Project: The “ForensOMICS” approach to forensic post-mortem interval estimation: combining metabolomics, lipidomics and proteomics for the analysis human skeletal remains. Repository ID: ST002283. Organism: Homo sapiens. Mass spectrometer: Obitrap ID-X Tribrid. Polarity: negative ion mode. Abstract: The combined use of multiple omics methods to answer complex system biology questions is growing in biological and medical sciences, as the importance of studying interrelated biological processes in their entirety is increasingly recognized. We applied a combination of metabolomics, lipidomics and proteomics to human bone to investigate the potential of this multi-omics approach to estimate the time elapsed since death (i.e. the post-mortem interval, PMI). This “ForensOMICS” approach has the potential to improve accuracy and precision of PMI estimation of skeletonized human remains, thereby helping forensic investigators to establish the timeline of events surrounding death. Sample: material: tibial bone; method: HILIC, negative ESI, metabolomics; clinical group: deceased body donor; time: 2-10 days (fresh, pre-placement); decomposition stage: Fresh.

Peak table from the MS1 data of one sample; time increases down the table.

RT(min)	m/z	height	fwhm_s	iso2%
6.11	891.615	4.7e4	50	-
6.11	903.614	4.6e4	5	-
6.12	793.611	1.8e5	13	-
6.12	688.498	1.4e5	20	-
6.12	1063.686	4.5e4	18	-
6.12	589.478	4.0e4	5	-
6.12	576.862	4.0e4	62	-
6.12	846.578	4.0e4	6	-
6.13	661.479	1.0e5	18	-
6.13	968.221	1.0e5	5	81
6.13	986.679	5.2e4	10	-
6.13	640.485	3.9e4	5	-
6.14	905.632	9.2e4	46	-
6.14	941.202	9.0e4	5	99
6.14	1050.710	4.3e4	5	-
6.14	1066.209	4.3e4	2	-
6.15	825.606	1.3e5	22	-
6.15	694.532	8.0e4	6	-
6.15	876.625	7.5e4	29	-
6.15	845.574	7.1e4	7	-
6.15	946.667	5.1e4	31	-
6.15	713.481	4.4e4	12	-
6.16	952.675	7.3e4	37	-
6.17	860.630	8.4e4	13	-
6.17	848.630	7.9e4	27	-
6.18	714.514	1.5e5	19	-
6.18	723.539	7.6e4	11	-
6.18	735.540	4.8e4	7	-
6.18	596.487	3.9e4	4	-
6.19	945.665	7.3e4	29	-
6.19	541.465	4.1e4	5	-
6.19	1056.243	4.1e4	5	-
6.20	687.495	1.4e5	19	-
6.21	715.517	7.4e4	19	-
6.21	811.500	6.9e4	11	-
6.21	919.647	4.8e4	32	-
6.21	530.433	4.0e4	4	-
6.21	807.559	3.9e4	7	-
6.22	540.461	1.2e5	6	-
6.22	871.591	6.0e4	14	-
6.22	869.631	5.1e4	30	-
6.22	797.575	5.0e4	30	-
6.23	840.625	9.8e4	34	-
6.23	1047.689	5.0e4	19	-
6.25	875.621	1.4e5	24	-
6.25	951.672	1.2e5	42	-
6.25	493.461	8.3e4	7	-
6.25	669.486	4.7e4	7	-
6.26	948.682	1.6e5	19	-
6.26	765.549	7.8e4	7	-
6.26	737.555	6.7e4	11	-
6.27	753.586	1.6e5	7	-
6.27	815.554	5.1e4	5	-
6.28	601.409	4.3e4	5	-
6.28	769.490	4.1e4	8	-
6.29	643.469	6.1e4	9	-
6.29	907.648	2.3e5	11	-
6.29	947.679	2.3e5	23	-
6.29	813.606	1.6e5	21	-
6.29	706.597	1.5e5	6	-
6.29	645.484	1.4e5	8	36
6.29	754.589	8.5e4	6	-
6.29	833.648	6.3e4	10	-
6.29	1089.703	6.1e4	16	-
6.29	696.568	5.5e4	7	-
6.29	890.640	4.0e4	37	-
6.30	735.564	6.7e4	5	-
6.30	1074.712	4.6e4	10	-
6.31	848.592	5.1e4	12	-
6.32	692.516	2.4e5	7	-
6.32	767.565	1.6e5	6	19
6.32	861.643	1.5e5	8	-
6.32	832.635	1.1e5	9	-
6.32	752.574	8.3e4	8	-
6.32	786.526	5.0e4	9	-
6.32	1059.728	4.9e4	15	-
6.32	827.605	4.5e4	9	-
6.33	974.699	1.6e5	11	-
6.33	823.590	1.5e5	37	-
6.33	865.637	9.6e4	30	-
6.33	670.488	9.2e4	10	-
6.33	1073.707	6.7e4	18	-
6.34	519.476	8.9e4	7	-
6.35	727.534	1.2e5	6	-
6.35	1060.732	4.4e4	5	-
6.35	749.516	4.0e4	5	-
6.36	566.476	3.9e4	10	-
6.37	839.622	1.9e5	35	-
6.37	1015.721	1.4e5	30	-
6.37	974.599	1.3e5	5	-
6.37	696.503	7.6e4	6	-
6.37	669.485	7.5e4	5	-
6.37	795.505	7.2e4	7	-
6.37	835.589	5.3e4	63	-
6.37	837.547	4.8e4	5	-
6.37	793.491	3.9e4	3	-
6.38	781.580	2.2e5	6	-
6.38	761.555	1.5e5	6	-
6.38	728.538	5.3e4	7	-
6.38	684.538	5.3e4	7	-
6.38	860.592	4.2e4	9	-
6.38	888.623	4.1e4	12	-
6.39	1067.715	4.5e4	6	-
6.40	773.554	7.4e4	7	-
6.40	596.487	6.9e4	6	-
6.40	600.374	6.7e4	75	-
6.40	793.578	5.7e4	9	-
6.40	732.548	4.6e4	47	-
6.41	978.692	2.1e5	55	-
6.41	951.524	1.7e5	10	20
6.41	864.625	6.8e4	22	-
6.41	1041.739	5.9e4	44	-
6.41	871.615	5.6e4	9	-
6.41	1034.755	4.9e4	12	-
6.41	687.430	4.6e4	55	-
6.41	1081.483	4.3e4	3	-
6.41	404.290	4.3e4	13	-
6.41	1020.515	3.9e4	9	-
6.42	837.607	1.2e5	60	-
6.42	1027.703	1.1e5	29	-
6.42	867.515	7.5e4	10	-
6.42	798.615	5.7e4	14	-
6.42	845.644	4.3e4	5	-
6.43	983.677	4.5e4	55	-
6.43	945.507	1.8e5	8	21
6.43	805.522	1.6e5	9	-
6.43	617.353	1.3e5	103	-
6.43	1173.756	1.2e5	5	-
6.43	754.551	1.1e5	6	-
6.43	885.543	1.0e5	9	-
6.43	1013.494	7.5e4	10	-
6.43	1038.751	5.4e4	11	-
6.43	812.592	4.1e4	10	-
6.44	764.552	1.6e5	6	-
6.44	787.571	1.5e5	7	-
6.44	863.621	1.2e5	32	-
6.44	824.593	1.1e5	31	-
6.44	873.509	7.5e4	9	-
6.44	861.542	6.9e4	8	51
6.44	607.492	6.0e4	7	-
6.44	786.575	5.2e4	6	-
6.44	868.519	4.5e4	7	-
6.44	888.660	4.3e4	7	-
6.44	704.580	4.0e4	8	-
6.45	1028.707	9.1e4	19	-
6.45	747.298	6.3e4	3	-
6.45	895.493	4.2e4	3	-
6.45	902.640	4.0e4	3	-
6.46	797.612	1.2e5	12	-
6.46	783.594	9.1e4	7	-
6.46	463.326	5.5e4	154	-
6.46	1065.773	4.8e4	19	-
6.46	912.684	4.6e4	3	-
6.47	838.609	7.6e4	29	-
6.47	821.573	7.3e4	6	-
6.47	831.523	5.2e4	6	-
6.47	724.542	4.6e4	20	-
6.47	583.213	4.5e4	10	-
6.48	753.380	1.1e5	8	-
6.48	660.399	1.1e5	132	-
6.48	825.635	9.9e4	24	-
6.48	832.538	7.7e4	8	-
6.48	841.617	7.5e4	9	-
6.48	1019.511	7.0e4	10	-
6.48	807.521	5.9e4	9	-
6.48	618.351	5.3e4	20	-
6.48	1039.758	4.8e4	6	-
6.48	690.391	4.3e4	9	-
6.48	535.384	4.2e4	24	-
6.49	741.817	1.1e5	3	-
6.49	1175.770	8.9e4	8	-
6.49	1042.741	4.8e4	14	-
6.49	754.589	4.1e4	24	-
6.50	934.666	1.0e5	30	-
6.51	799.572	4.9e4	10	-
6.51	488.322	4.0e4	7	-
6.52	877.598	7.8e4	6	-
6.52	844.529	7.7e4	6	-
6.52	854.641	3.9e4	7	-
6.53	633.508	1.1e5	6	-
6.53	847.589	8.9e4	7	-
6.53	659.511	8.4e4	6	-
6.53	452.311	5.0e4	5	-
6.53	1149.890	4.2e4	6	-
6.54	885.604	1.1e5	8	-
6.54	760.555	7.8e4	5	-
6.54	753.513	5.6e4	7	-
6.54	1067.715	5.6e4	10	-
6.54	727.533	5.6e4	6	-
6.55	1016.724	8.5e4	18	-
6.55	953.592	4.3e4	7	-
6.55	837.547	3.9e4	8	-
6.56	725.519	1.1e5	6	-
6.56	545.492	7.5e4	6	-
6.56	854.600	4.6e4	20	-
6.56	660.514	4.0e4	5	-
6.57	933.664	1.5e5	29	-
6.57	737.556	1.0e5	7	-
6.57	755.561	6.1e4	7	-
6.57	842.568	6.0e4	7	-
